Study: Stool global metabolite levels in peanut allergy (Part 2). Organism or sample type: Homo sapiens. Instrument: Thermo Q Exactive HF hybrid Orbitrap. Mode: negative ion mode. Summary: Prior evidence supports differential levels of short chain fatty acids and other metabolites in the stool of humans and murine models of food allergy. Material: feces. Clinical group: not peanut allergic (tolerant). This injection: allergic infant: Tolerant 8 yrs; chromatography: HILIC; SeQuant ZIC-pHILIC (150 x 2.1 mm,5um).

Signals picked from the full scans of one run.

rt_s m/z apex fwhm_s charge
777 135.045 5.0e4 9 -
779 277.056 4.9e4 17 1
781 118.050 6.2e4 33 -
784 187.024 9.2e4 14 1
785 132.030 6.4e4 8 -
785 349.162 4.7e4 18 1
786 307.151 1.2e5 14 1
786 111.019 6.1e4 12 -
787 200.986 2.7e5 13 1
787 133.042 1.7e5 9 1
787 148.043 8.3e4 17 -
787 117.055 5.9e4 14 -
789 163.024 1.5e5 16 -
789 202.119 6.5e4 13 -
789 135.044 5.2e4 24 -
789 171.139 4.9e4 52 -
789 131.034 4.6e4 13 -
791 103.003 5.8e4 5 -
793 145.013 6.6e4 9 -
793 230.126 5.1e4 14 -
793 205.035 4.4e4 20 -
794 327.083 6.7e4 14 1
794 188.939 5.5e4 21 -
794 80.011 5.2e4 80 -
796 133.042 1.2e5 6 3
798 122.967 6.0e4 29 -
798 145.014 5.5e4 9 -
799 121.029 1.6e5 43 1
799 118.050 4.5e4 11 -
800 129.055 4.4e4 36 -
802 325.072 2.3e5 19 1
802 91.039 7.4e4 25 -
802 504.165 4.5e4 40 1
803 101.023 7.4e4 16 -
803 111.019 5.6e4 22 -
804 148.043 6.9e4 18 -
804 239.056 6.9e4 17 1
805 503.162 2.8e5 29 -
805 182.013 1.6e5 11 1
805 203.067 8.0e4 14 1
805 131.090 4.4e4 5 -
808 118.050 5.1e4 17 -
808 247.130 4.7e4 15 1
809 121.029 1.1e5 5 -
809 239.013 5.3e4 13 1
810 179.056 2.6e5 14 1
810 217.035 1.3e5 14 1
810 274.141 5.4e4 18 1
812 152.952 6.9e4 12 -
812 245.125 6.8e4 14 1
812 331.034 6.0e4 14 1
814 174.968 8.7e4 13 -
817 115.076 1.1e5 60 -
818 182.996 2.1e5 13 1
818 164.071 1.2e5 146 -
818 153.020 6.3e4 16 -
818 256.130 6.2e4 13 -
818 117.055 5.4e4 13 -
823 91.039 6.1e4 22 -
823 148.043 5.9e4 13 -
823 147.029 5.8e4 27 -
825 121.029 1.3e5 46 -
825 117.055 4.7e4 8 -
827 225.051 1.8e5 14 1
827 111.019 5.4e4 21 -
829 132.030 5.7e4 9 -
830 117.055 5.6e4 24 -
831 134.961 1.3e5 19 -
831 101.023 6.8e4 70 -
831 247.046 4.7e4 15 1
832 132.029 8.1e4 9 -
832 225.007 5.8e4 12 1
832 118.050 5.1e4 18 -
836 199.969 4.5e4 15 -
840 89.038 4.3e4 14 -
841 111.019 6.0e4 13 -
842 92.021 4.6e4 28 -
846 118.050 4.4e4 15 -
849 122.967 1.0e5 27 -
849 91.039 7.5e4 43 -
850 111.019 5.8e4 23 -
851 146.965 9.8e4 61 -
855 188.939 9.7e4 69 -
857 117.018 9.9e4 30 -
859 222.914 8.3e4 71 -
861 228.931 4.5e4 67 -
862 122.967 9.3e4 21 -
862 117.055 5.3e4 14 -
862 148.043 4.8e4 12 -
863 131.071 1.1e5 31 -
863 89.038 4.4e4 9 -
866 111.019 5.5e4 23 -
869 117.055 4.5e4 16 -
871 129.055 4.4e4 29 -
872 156.943 2.1e5 74 -
872 172.957 1.3e5 68 -
872 90.027 7.1e4 112 -
872 162.960 5.1e4 67 -
877 277.140 4.5e4 23 1
880 101.023 5.3e4 9 -
883 189.040 9.7e4 13 1
883 122.967 8.1e4 16 -
884 235.953 6.6e4 71 -
884 288.950 4.7e4 20 -
884 246.062 4.5e4 19 -
884 89.002 4.4e4 18 -
887 111.019 6.2e4 17 -
887 203.055 5.1e4 14 -
888 210.972 8.2e4 14 -
889 156.943 1.3e5 14 -
894 96.976 5.6e4 10 -
894 101.023 5.3e4 13 -
897 96.976 1.2e5 15 -
898 138.970 2.4e5 8 -
898 98.955 2.4e5 10 -
898 216.909 2.0e5 10 -
898 152.917 7.6e4 15 -
898 221.030 6.8e4 8 -
898 238.891 5.0e4 14 -
898 174.937 4.4e4 8 -
900 121.029 1.3e5 47 1
900 89.008 4.6e4 27 -
900 192.910 4.6e4 23 -
900 232.046 4.4e4 8 -
901 91.039 7.6e4 52 -
902 158.934 1.2e5 20 -
902 122.967 5.4e4 13 -
903 189.040 3.0e5 10 1
903 96.942 5.4e4 18 -
903 117.055 4.8e4 20 -
906 235.953 6.6e4 52 -
906 101.023 5.9e4 33 -
906 148.043 5.3e4 63 -
907 117.018 8.1e4 50 -
907 122.967 6.8e4 6 -
907 224.906 4.8e4 27 -
907 89.039 4.7e4 10 -
908 121.029 1.5e5 22 1
908 117.055 4.9e4 41 -
913 129.055 4.8e4 8 -
915 96.976 4.9e4 8 -
916 111.019 5.6e4 22 -
917 174.982 8.7e4 5 -
917 175.065 6.7e4 7 -
918 164.071 1.1e5 317 -
918 80.011 6.0e4 36 -
918 131.034 4.7e4 24 -
920 134.960 1.4e5 81 -
920 205.035 1.1e5 14 1
920 171.139 8.1e4 43 -
920 131.090 4.7e4 16 -
920 165.040 4.3e4 20 -
921 117.055 5.1e4 36 -
921 197.006 4.6e4 14 -
922 87.008 6.2e4 102 -
923 96.976 4.5e4 19 -
924 166.054 9.0e4 105 -
926 175.065 6.0e4 8 -
928 89.008 4.7e4 16 -
931 121.029 1.2e5 8 -
932 111.019 5.1e4 18 -
936 92.021 6.0e4 103 1
936 148.043 4.7e4 22 -
938 122.967 1.4e5 42 -
939 95.979 8.3e4 335 -
939 89.039 4.6e4 21 -
939 94.963 4.4e4 22 -
940 134.960 1.5e5 16 -
941 89.008 4.6e4 18 -
943 74.024 7.0e4 138 -
945 117.018 7.3e4 44 -
946 105.935 4.6e4 15 -
949 131.071 1.1e5 265 -
949 91.039 7.5e4 86 -
950 134.960 1.5e5 9 -
950 111.019 5.2e4 25 -
953 122.967 1.3e5 10 -
958 89.038 4.9e4 8 -
958 117.055 4.4e4 21 -
962 148.043 4.8e4 13 -
962 105.935 4.8e4 27 -
963 91.039 5.9e4 12 -
963 89.008 4.5e4 9 -
967 111.019 5.5e4 27 -
968 114.055 7.1e4 31 -
974 122.967 1.3e5 17 -
975 89.008 4.7e4 7 -
976 89.039 4.7e4 7 -
980 117.055 4.7e4 18 -
981 143.107 2.2e5 139 -
981 197.009 7.4e4 18 1
981 114.055 5.7e4 36 -
984 117.055 4.4e4 8 -
985 281.108 2.5e5 41 1
985 101.023 6.4e4 51 1
986 263.097 8.8e4 49 1
986 129.055 5.0e4 26 -
986 148.043 4.7e4 14 -
988 201.135 1.1e5 20 1
988 117.018 6.3e4 19 -
